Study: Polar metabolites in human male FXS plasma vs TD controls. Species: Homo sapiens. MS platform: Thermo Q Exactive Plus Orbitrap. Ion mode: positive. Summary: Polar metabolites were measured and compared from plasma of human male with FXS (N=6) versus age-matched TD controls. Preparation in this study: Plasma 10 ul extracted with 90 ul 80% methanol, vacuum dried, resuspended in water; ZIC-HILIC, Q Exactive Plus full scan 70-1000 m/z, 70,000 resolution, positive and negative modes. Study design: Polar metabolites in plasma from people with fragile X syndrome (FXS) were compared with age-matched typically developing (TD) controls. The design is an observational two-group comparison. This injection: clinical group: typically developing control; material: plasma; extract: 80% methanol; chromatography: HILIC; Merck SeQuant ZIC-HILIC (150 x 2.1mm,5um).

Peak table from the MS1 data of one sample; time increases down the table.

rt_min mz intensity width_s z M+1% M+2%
2.47 187.144 3.2e5 7 - - -
2.47 402.284 1.9e5 6 - - -
2.47 524.249 1.6e5 9 - - -
2.47 602.586 1.2e5 31 - - -
2.47 245.149 1.1e5 10 - - -
2.47 170.117 9.7e4 14 - - -
2.49 195.113 4.2e5 14 - - -
2.49 91.055 3.9e5 20 - - -
2.49 125.107 2.5e5 19 - - -
2.49 194.092 1.6e5 16 - - -
2.49 263.081 1.0e5 125 - - -
2.52 274.201 2.0e5 14 - - -
2.52 278.247 1.6e5 10 - - -
2.52 211.180 1.3e5 34 - - -
2.52 96.081 9.8e4 19 - - -
2.52 255.243 8.3e4 125 - - -
2.54 521.512 3.3e5 30 - - -
2.54 155.118 2.1e5 20 - - -
2.54 272.185 1.6e5 23 - - -
2.54 308.185 1.6e5 14 - - -
2.54 105.074 1.0e5 123 - - -
2.54 214.099 7.9e4 37 - - -
2.54 228.123 7.5e4 22 - - -
2.54 227.175 6.9e4 11 - - -
2.57 192.138 3.9e5 36 - - -
2.57 124.076 1.8e5 34 - - -
2.57 156.102 1.6e5 36 - - -
2.57 630.617 1.5e5 29 - - -
2.57 548.539 9.5e4 22 - - -
2.57 604.602 8.7e4 17 - - -
2.59 104.118 4.1e5 49 - - -
2.59 87.100 3.8e5 44 - - -
2.59 212.118 3.4e5 74 - - -
2.59 796.523 2.0e5 43 1 54 -
2.59 178.114 1.5e5 23 - - -
2.59 104.104 1.5e5 22 - - -
2.59 173.128 1.3e5 121 - - -
2.59 104.110 9.9e4 26 - - -
2.59 628.602 8.0e4 13 - - -
2.59 119.060 5.0e4 9 - - -
2.61 150.077 2.5e5 56 - - -
2.61 168.113 2.0e5 26 - - -
2.61 206.102 8.5e4 10 - - -
2.64 140.070 1.0e5 10 - - -
2.64 333.168 7.9e4 57 - - -
2.64 190.053 7.2e4 23 - - -
2.66 210.112 1.1e5 31 - - -
2.66 248.169 1.1e5 17 - - -
2.66 227.102 7.2e4 7 - - -
2.69 169.097 3.1e5 60 - - -
2.69 434.157 1.5e5 49 - - -
2.69 149.092 1.5e5 136 - - -
2.69 150.112 5.2e4 9 - - -
2.71 149.128 9.8e4 125 - - -
2.71 194.129 6.7e4 10 - - -
2.71 185.103 6.0e4 11 - - -
2.73 138.091 2.2e5 14 - - -
2.73 242.284 1.5e5 24 - - -
2.73 104.111 9.8e4 30 - - -
2.73 284.331 8.9e4 112 - - -
2.73 269.100 8.0e4 111 - - -
2.73 184.097 6.8e4 24 - - -
2.73 200.092 6.3e4 14 - - -
2.73 502.316 5.9e4 9 - - -
2.76 154.086 1.4e5 72 - - -
2.76 166.032 1.1e5 17 - - -
2.76 288.135 8.6e4 19 - - -
2.76 199.096 7.2e4 27 - - -
2.76 251.054 5.3e4 9 - - -
2.78 261.189 2.8e5 37 - - -
2.78 203.054 1.8e5 16 - - -
2.78 154.053 1.7e5 53 - - -
2.78 306.081 1.3e5 23 - - -
2.78 196.097 1.1e5 34 - - -
2.78 182.048 9.2e4 30 - - -
2.78 368.092 6.8e4 14 - - -
2.78 139.123 6.3e4 19 - - -
2.81 123.085 5.2e5 126 - - -
2.81 89.060 1.3e5 24 - - -
2.81 277.035 1.2e5 27 - - -
2.81 188.128 1.1e5 40 - - -
2.81 179.119 1.0e5 14 - - -
2.81 197.092 9.2e4 133 - - -
2.81 72.045 7.8e4 111 - - -
2.81 226.107 7.0e4 19 - - -
2.81 308.078 7.0e4 22 - - -
2.81 205.097 6.9e4 24 - - -
2.81 284.185 6.2e4 23 - - -
2.81 768.588 6.2e4 16 - - -
2.83 174.055 1.2e5 23 - - -
2.83 116.082 8.6e4 43 - - -
2.83 244.097 8.0e4 14 - - -
2.83 168.123 7.8e4 9 - - -
2.83 147.076 7.3e4 42 - - -
2.83 126.077 6.4e4 26 - - -
2.85 288.103 1.3e5 30 - - -
2.85 546.487 1.2e5 90 - - -
2.85 207.017 8.4e4 57 - - -
2.88 222.116 2.0e5 19 - - -
2.88 206.139 1.4e5 16 - - -
